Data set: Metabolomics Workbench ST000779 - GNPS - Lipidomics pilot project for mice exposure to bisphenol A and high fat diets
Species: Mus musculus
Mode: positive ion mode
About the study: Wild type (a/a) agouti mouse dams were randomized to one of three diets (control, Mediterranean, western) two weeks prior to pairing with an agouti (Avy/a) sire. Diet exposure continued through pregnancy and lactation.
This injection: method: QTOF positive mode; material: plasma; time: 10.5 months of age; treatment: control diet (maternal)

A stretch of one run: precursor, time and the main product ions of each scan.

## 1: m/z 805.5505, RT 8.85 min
strong (>30%): 647.5602 664.5217 723.5436 724.5463 732.5323 745.5282 805.5433
medium (5-30%): 341.2357 342.2378 405.2257 663.5251 719.5839 724.6811 732.5909

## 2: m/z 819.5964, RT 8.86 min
strong (>30%): 195.0358
medium (5-30%): 647.5589 663.5282 664.5259 723.5438 724.5502 732.5342 745.5257 805.5459 819.6085
weak (<5%): 341.2353 405.2301

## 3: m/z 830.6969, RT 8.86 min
strong (>30%): 184.0721 195.0358 830.7007
medium (5-30%): 647.5555 664.5285 723.5326 724.5482 732.5348 732.5574 745.5332 805.5602 819.5992
weak (<5%): 663.5322 724.6802

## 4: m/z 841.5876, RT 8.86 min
strong (>30%): 217.0175 647.5570 830.6972 841.5834
medium (5-30%): 184.0739 195.0366 664.5298 723.5490 724.5524 732.5359 745.5289 805.5448 830.5040 830.5609

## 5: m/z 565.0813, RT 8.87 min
strong (>30%): 195.0365 371.0554
medium (5-30%): 329.0076 565.0842
weak (<5%): 310.9969

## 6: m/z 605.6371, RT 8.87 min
strong (>30%): 195.0361 371.0555
medium (5-30%): 268.9501 310.9971 329.0079 353.0422
weak (<5%): 565.0837

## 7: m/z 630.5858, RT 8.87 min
strong (>30%): 371.0530 630.5828
medium (5-30%): 195.0363 310.9984 329.0057 605.4788 605.5443
weak (<5%): 217.0162 293.2139 353.0496 371.0187

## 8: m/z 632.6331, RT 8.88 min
strong (>30%): 264.2696 632.6299
medium (5-30%): 282.2800 614.6241
weak (<5%): 252.2692 368.3902 602.6251 630.6129

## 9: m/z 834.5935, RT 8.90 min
strong (>30%): 810.6010 834.5985
medium (5-30%): 184.0733 616.1783 672.6268 786.6000 810.2075

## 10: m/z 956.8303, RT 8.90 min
strong (>30%): 810.5999 834.5986 872.7115
medium (5-30%): 184.0745 603.5359 786.6066
weak (<5%): 616.1736 810.2094 834.7288

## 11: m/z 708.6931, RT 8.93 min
strong (>30%): 264.2696 632.6347 650.5681 708.6985
medium (5-30%): 59.0634 282.2803 409.3329 614.6253 650.6404
weak (<5%): 252.2702 411.3468 435.3475 602.6276 648.5623

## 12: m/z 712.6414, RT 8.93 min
strong (>30%): 632.6353 650.5700 708.5941 708.6984 712.6392
medium (5-30%): 264.2690 383.3696 409.3333 411.3473 603.5379 614.6255 648.5513 650.6403 708.5238

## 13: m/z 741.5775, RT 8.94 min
strong (>30%): 741.5764
medium (5-30%): 359.2190 632.6348 650.5705 708.5228 708.5695 708.6151 708.7000 712.5635 712.6341
weak (<5%): 383.3652 409.3307 647.5580 650.6419

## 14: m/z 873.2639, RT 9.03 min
strong (>30%): 873.2680
medium (5-30%): 369.3523 720.5923
weak (<5%): 59.0637 184.0733 195.0356 317.2107 335.2249 579.5338 685.5641 703.5665 813.4452 870.4978

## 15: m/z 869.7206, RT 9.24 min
strong (>30%): 217.0182 675.5901 869.7213
medium (5-30%): 589.4837 613.4834 747.6396
weak (<5%): 575.5042

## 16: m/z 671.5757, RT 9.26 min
strong (>30%): 635.5982 636.6010
medium (5-30%): 341.3058 369.3387
weak (<5%): 342.3088 370.3409

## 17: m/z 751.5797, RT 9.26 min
strong (>30%): 369.3523 636.5983 720.5937 751.5751
medium (5-30%): 635.5961 691.5540
weak (<5%): 335.2234 351.2573 579.5319 671.6427

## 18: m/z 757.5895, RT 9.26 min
strong (>30%): 369.3524 636.5990 675.5847 751.5750 757.5963
medium (5-30%): 341.2376 369.2686 635.6075 691.5564 697.5677 720.5919 751.6393
weak (<5%): 351.2589 671.5734

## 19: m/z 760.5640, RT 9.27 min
strong (>30%): 675.5884 751.5748
medium (5-30%): 184.0726 369.3517 636.6028 691.5554 720.5945 757.5405 757.5919

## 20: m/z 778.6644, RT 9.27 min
strong (>30%): 675.5903 760.5761 778.6657
medium (5-30%): 184.0730 369.3533 491.3413 636.5999 720.5956 743.6240 751.5770 757.5946 761.6349
weak (<5%): 221.0474 691.5566

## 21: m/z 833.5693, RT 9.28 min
strong (>30%): 675.5900 743.6242 760.5787 773.5598 778.6635
medium (5-30%): 491.3402 601.5228 602.5249 636.6043 650.5218 751.5801 757.5941 761.6332 778.5731

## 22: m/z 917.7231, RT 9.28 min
strong (>30%): 917.7225
medium (5-30%): 773.5574 778.6650 833.1942 833.5828 882.7642
weak (<5%): 600.5074 602.5198 675.5844 743.6229 760.5804 774.5170 832.5823 833.7194

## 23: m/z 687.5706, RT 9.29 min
strong (>30%): 659.5968 687.5688
medium (5-30%): 319.2260 369.3515

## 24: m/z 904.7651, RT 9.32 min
strong (>30%): 904.7617
medium (5-30%): 577.5176 605.4748 631.4928 710.5547 737.6066 769.6216 869.7236 887.7343
weak (<5%): 275.1997 587.4641 613.4828 709.5521 773.6310

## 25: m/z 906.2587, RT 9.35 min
strong (>30%): 906.2601
medium (5-30%): 355.0704 429.0888 745.6254
weak (<5%): 221.0845 239.0950 281.0513 295.1042 299.0616 341.0174 359.0282 415.0364 503.1070 889.2318

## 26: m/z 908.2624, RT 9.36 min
strong (>30%): 908.2593
medium (5-30%): 355.0698 429.0887 431.0879 906.2593
weak (<5%): 221.0847 239.0952 299.0626 341.0178 356.0713 357.0677 359.0288 430.0904 891.2314

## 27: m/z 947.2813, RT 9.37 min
strong (>30%): 908.2560 947.2864
medium (5-30%): 431.0870 907.7805
weak (<5%): 59.0637 355.0699 429.0890

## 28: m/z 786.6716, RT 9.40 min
strong (>30%): 184.0736 649.6124
medium (5-30%): 341.3051 383.3537 684.6490

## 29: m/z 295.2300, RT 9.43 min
strong (>30%): 195.0363 237.0837
medium (5-30%): 116.9684 179.1431 277.2169 295.2279

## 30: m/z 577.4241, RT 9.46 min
strong (>30%): 197.0410 197.0805 577.4222
medium (5-30%): 135.1187 150.0289 151.0749 154.0622 169.0869 175.1515 182.0596 195.0346 197.1270
weak (<5%): 155.0820 251.1357

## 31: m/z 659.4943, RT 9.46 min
strong (>30%): 197.0819 577.4250 577.5186
medium (5-30%): 149.1308 182.0545 189.1673 197.0400 197.1259 237.1126 257.2282
weak (<5%): 164.0429 169.0839 203.1824 245.2323

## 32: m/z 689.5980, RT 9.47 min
strong (>30%): 577.4235 577.5170 659.5045 689.5982
medium (5-30%): 197.0816 481.3130 659.5439 659.5959
weak (<5%): 197.0468 305.2490 319.2422 370.3521 407.3269 659.6265

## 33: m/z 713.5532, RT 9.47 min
strong (>30%): 689.5996 713.5529
medium (5-30%): 197.0820 440.3797 577.4221 577.5181 659.5027
weak (<5%): 369.3555 496.4406 577.5596 659.5583 689.4218 689.6893

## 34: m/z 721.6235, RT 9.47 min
strong (>30%): 689.5974 713.5540 721.6252
medium (5-30%): 59.0642 197.0809 369.3485 440.3819 496.4413 577.4260 577.5275 659.5037 659.5344 689.5477 713.6478

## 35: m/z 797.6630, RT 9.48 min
strong (>30%): 795.6307
medium (5-30%): 197.0810
weak (<5%): 198.0843 777.6148

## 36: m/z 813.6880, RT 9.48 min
strong (>30%): 197.0811 795.6309 796.6339 797.6368
medium (5-30%): 149.1321 184.0737 198.0844 231.1024 237.1128 251.1284 263.1294 618.1846 777.6258 778.6252

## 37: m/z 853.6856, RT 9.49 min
strong (>30%): 817.6124 853.6829
medium (5-30%): 59.0636 833.5881
weak (<5%): 833.1908

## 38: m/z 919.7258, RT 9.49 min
strong (>30%): 817.6109 853.6827 919.7366
medium (5-30%): 833.5891
weak (<5%): 884.7776

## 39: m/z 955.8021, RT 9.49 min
strong (>30%): 919.7383 955.8090
medium (5-30%): 817.6074 853.6849
weak (<5%): 919.5940 919.6637

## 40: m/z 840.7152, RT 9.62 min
strong (>30%): 790.6936 840.7100
medium (5-30%): 491.4097 493.4258 519.4421 543.4398 569.4553 573.4890 575.5036 601.5184 823.6843
weak (<5%): 517.4250 547.4720 704.6255

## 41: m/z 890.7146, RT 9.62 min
strong (>30%): 890.7277
medium (5-30%): 569.4570 573.4879 591.4974 623.5050 840.7084 873.6962
weak (<5%): 575.5047 577.5186 593.4554 599.5049 601.5212 617.5137 873.7520

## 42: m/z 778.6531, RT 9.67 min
strong (>30%): 743.6224 761.6343
medium (5-30%): 221.0480 239.0584 271.0496 473.3312 479.3053 481.4258 491.3404 507.3347 522.5245 731.5883
weak (<5%): 519.4407 561.4877

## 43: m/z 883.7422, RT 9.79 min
strong (>30%): 842.7216 883.7490
medium (5-30%): 59.0637 545.4570 547.4714 571.4724 573.4861 597.4881 599.5053 601.5201 825.6953 842.4807
weak (<5%): 521.4579 543.4390

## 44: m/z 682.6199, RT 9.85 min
strong (>30%): 597.4879
medium (5-30%): 367.3388 369.3526 573.4889 682.6149
weak (<5%): 311.2591 385.3469

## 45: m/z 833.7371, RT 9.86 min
strong (>30%): 521.4572 547.4737 573.4898 818.7244
medium (5-30%): 519.4413 545.4557 575.5031 601.5182 801.6990 833.7299

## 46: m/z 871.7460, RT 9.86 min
strong (>30%): 871.7515
medium (5-30%): 521.4563 547.4729 549.4779 573.4856 575.5010 601.5193 818.7230 833.5918 833.7301 854.7268
weak (<5%): 519.4421 548.4766 550.4833

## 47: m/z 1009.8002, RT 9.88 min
strong (>30%): 923.7126 935.7815 1009.8004
medium (5-30%): 850.6979 935.6740
weak (<5%): 59.0641

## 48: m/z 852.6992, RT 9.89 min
strong (>30%): 547.4741 573.4885 852.7080
medium (5-30%): 545.4576 599.5054 601.5219 827.7137 844.7380

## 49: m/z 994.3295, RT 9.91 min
strong (>30%): 973.7273
medium (5-30%): 968.7727 994.3270
weak (<5%): 647.5040 649.5150

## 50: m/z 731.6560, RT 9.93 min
strong (>30%): 547.4699 691.6577
medium (5-30%): 731.6509
weak (<5%): 341.3051 425.4003 726.7061

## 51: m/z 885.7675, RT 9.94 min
strong (>30%): 573.4875 599.5039 885.7605
medium (5-30%): 59.0637 853.7271
weak (<5%): 263.2379 571.4714

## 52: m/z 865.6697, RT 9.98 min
strong (>30%): 863.6923
medium (5-30%): 197.0814 623.5012 782.5693 788.6150

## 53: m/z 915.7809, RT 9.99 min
strong (>30%): 911.7817 915.7863
medium (5-30%): 603.5336 604.5366 875.7113 898.7555
weak (<5%): 911.7103

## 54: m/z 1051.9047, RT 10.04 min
strong (>30%): 649.5194 970.7878 1051.9158
medium (5-30%): 184.0737 623.5040 625.5182 953.7615 1033.9199
weak (<5%): 337.2765 339.2917 671.5046 673.5193 795.6712

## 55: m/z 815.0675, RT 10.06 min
strong (>30%): 521.4571 523.4706 549.4886 794.7231
medium (5-30%): 427.0124 445.0235 495.4410 551.5016 577.5207 603.0300 621.0408 797.0557 815.0715
weak (<5%): 786.6047

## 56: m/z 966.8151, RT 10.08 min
strong (>30%): 599.5040 601.5200 647.5037 649.5200 966.8166
medium (5-30%): 337.2745 339.2908 623.5028 625.5185 929.7602 946.7841
weak (<5%): 263.2389 603.5374

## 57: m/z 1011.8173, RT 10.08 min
strong (>30%): 601.5177 649.5181 926.7261 966.8157 1011.8055
medium (5-30%): 599.5051 603.5344 625.5201 647.5054 929.7538 946.7849 951.7580 953.7461 966.7164

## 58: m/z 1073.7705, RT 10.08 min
strong (>30%): 195.0360 601.5211 926.7271 966.8148 1011.7064 1011.8080 1073.7719
medium (5-30%): 599.5011 625.5186 647.5046 649.5189 946.7923 951.7429 953.7473

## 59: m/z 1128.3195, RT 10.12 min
strong (>30%): 951.7425 1128.3187
medium (5-30%): 355.0703 429.0889
weak (<5%): 503.1094 647.5035 1069.3452

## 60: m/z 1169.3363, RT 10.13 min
strong (>30%): 1128.3158
medium (5-30%): 355.0695 429.0887 951.7416 1169.3416
weak (<5%): 503.1090 1111.2924 1128.0867

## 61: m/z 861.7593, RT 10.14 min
strong (>30%): 575.5031 625.5186 861.7505
medium (5-30%): 339.2899

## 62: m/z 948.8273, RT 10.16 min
strong (>30%): 599.5033 601.5197 625.5197 651.5353 931.7751
medium (5-30%): 337.2750 339.2907 573.4884 603.5269 623.5042 626.5229 627.5277 649.5162 905.7609

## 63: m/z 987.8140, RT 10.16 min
strong (>30%): 963.8118
medium (5-30%): 651.5326 878.7299 902.7280 927.7427 931.7686 948.8027 963.7110 987.8129
weak (<5%): 599.5028 929.7499

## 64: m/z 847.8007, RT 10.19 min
strong (>30%): 548.4763 549.4873 550.4907 573.4872 574.4913 575.5029 576.5062 602.5221
medium (5-30%): 547.4711 552.5055 578.5215 601.5183 829.7295 830.7296

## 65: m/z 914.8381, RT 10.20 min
strong (>30%): 59.0638 903.7394 910.7903
medium (5-30%): 613.5195 893.7816

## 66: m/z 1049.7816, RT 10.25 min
strong (>30%): 195.0361 998.8167 1049.7665
medium (5-30%): 649.5174 651.5330 653.5477 677.5503 954.7593 981.7881
weak (<5%): 699.5383

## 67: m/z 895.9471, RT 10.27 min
strong (>30%): 587.5034 589.5177 601.5201 886.7845
medium (5-30%): 599.5015 869.7557
weak (<5%): 573.4887 603.5346 615.5355

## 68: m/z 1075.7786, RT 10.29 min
strong (>30%): 980.7747
medium (5-30%): 195.0353 1075.7831
weak (<5%): 979.7748

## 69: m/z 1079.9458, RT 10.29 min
strong (>30%): 1079.9442
medium (5-30%): 184.0730 980.7729 1075.7865
weak (<5%): 195.0362 795.6720 797.6901 980.8628 1061.9497 1075.6897 1075.9111 1076.5234

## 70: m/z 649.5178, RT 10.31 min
strong (>30%): 627.5334
medium (5-30%): 549.4880 587.5048 649.5205
weak (<5%): 339.2898

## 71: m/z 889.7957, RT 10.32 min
strong (>30%): 889.7971
medium (5-30%): 59.0640 551.5035 575.5039 599.5040 872.7718
weak (<5%): 313.2743 573.4865 577.5215 590.5180 591.5278 601.5155 603.5320 855.7431

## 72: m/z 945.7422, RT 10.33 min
strong (>30%): 929.7580 936.7998 945.7326
medium (5-30%): 589.5192 854.7276
weak (<5%): 603.5306 615.5329 637.5220 651.5372 919.7774

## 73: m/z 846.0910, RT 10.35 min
strong (>30%): 577.5141 625.5173 827.7091
medium (5-30%): 339.2913

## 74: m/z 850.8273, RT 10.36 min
strong (>30%): 550.4918 551.4961 576.5063 577.5096 578.5215 579.5249
medium (5-30%): 549.4873 552.5063 553.5100 575.5035 604.5381 605.5410 833.7487
weak (<5%): 625.5220

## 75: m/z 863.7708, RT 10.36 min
strong (>30%): 550.4932 551.4958 576.5067 577.5107 579.5240 850.7761 863.7648
medium (5-30%): 549.4854 552.5065 553.5097 575.5024 578.5218 604.5410 605.5429

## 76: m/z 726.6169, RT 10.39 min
strong (>30%): 369.3502 381.3503
medium (5-30%): 297.2577 367.3356 688.6011 726.6130
weak (<5%): 147.1169 257.2274 259.2424

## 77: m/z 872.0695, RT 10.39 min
strong (>30%): 369.3510 381.3498
medium (5-30%): 255.2108 257.2231 311.2747 367.3322 369.3244 688.5605 688.5922 726.5297 726.6155 854.7438
weak (<5%): 159.1141 688.6165

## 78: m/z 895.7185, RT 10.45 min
strong (>30%): 883.7745
medium (5-30%): 601.5192 865.7656
weak (<5%): 599.5016 627.5311

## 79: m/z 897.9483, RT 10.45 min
strong (>30%): 883.7719 895.7462
medium (5-30%): 601.5162 865.7629 895.8588
weak (<5%): 627.5404 895.5829

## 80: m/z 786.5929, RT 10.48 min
strong (>30%): 719.5745 786.6007
medium (5-30%): 184.0734 351.2308

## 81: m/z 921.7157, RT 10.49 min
strong (>30%): 589.5187 591.5349 601.5193 603.5343
medium (5-30%): 575.5029 615.5355 888.8007
weak (<5%): 617.5532 871.7729

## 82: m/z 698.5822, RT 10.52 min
strong (>30%): 695.5737 698.5839
medium (5-30%): 327.2305

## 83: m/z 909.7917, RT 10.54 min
strong (>30%): 909.7824
medium (5-30%): 577.5171 603.5327 893.7563
weak (<5%): 315.2678 605.5502 627.5313 653.5475 891.7796

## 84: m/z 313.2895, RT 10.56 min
strong (>30%): 243.2101 257.2245 285.2531
medium (5-30%): 91.0563 149.0210 161.1320 163.1508 175.1522 187.1481 189.1655 201.1614 203.1761 226.9860 229.1936

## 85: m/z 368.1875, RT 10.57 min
strong (>30%): 243.2070 257.2271 313.2763
medium (5-30%): 161.1302 187.1455 189.1590 219.2115 285.2558
weak (<5%): 149.0294 159.1203 201.1616 219.1793 229.1886 285.1815

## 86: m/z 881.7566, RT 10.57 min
strong (>30%): 881.7532
medium (5-30%): 577.5176 599.4993 625.5149 878.9647
weak (<5%): 551.5041 579.5236 580.5262 581.5309 603.5330 606.5423 607.5454

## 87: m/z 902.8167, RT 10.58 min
strong (>30%): 603.5309 885.7881 902.8132
medium (5-30%): 265.2525 339.2896 575.5016 577.5182 601.5177 604.3425 604.7732 604.9580 605.1455 605.5385 629.5485

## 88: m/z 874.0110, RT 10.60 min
strong (>30%): 577.5174 578.5220 859.7752
medium (5-30%): 603.5365
weak (<5%): 841.7667

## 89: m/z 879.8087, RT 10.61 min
strong (>30%): 579.5243 879.8085
medium (5-30%): 577.5155 578.5201 580.5270 604.5364 605.5403 606.5430 859.7744
weak (<5%): 576.5062 581.5387 603.5331 862.7845 877.0276

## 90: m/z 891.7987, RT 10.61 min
strong (>30%): 579.5233 580.5279 879.8107 891.8023
medium (5-30%): 577.5143 578.5199 592.5354 603.5333 604.5359 605.5388 606.5445
weak (<5%): 581.5400 591.5330 609.5402

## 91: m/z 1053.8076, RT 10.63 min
strong (>30%): 195.0359 983.8026
medium (5-30%): 1053.8083
weak (<5%): 603.5356
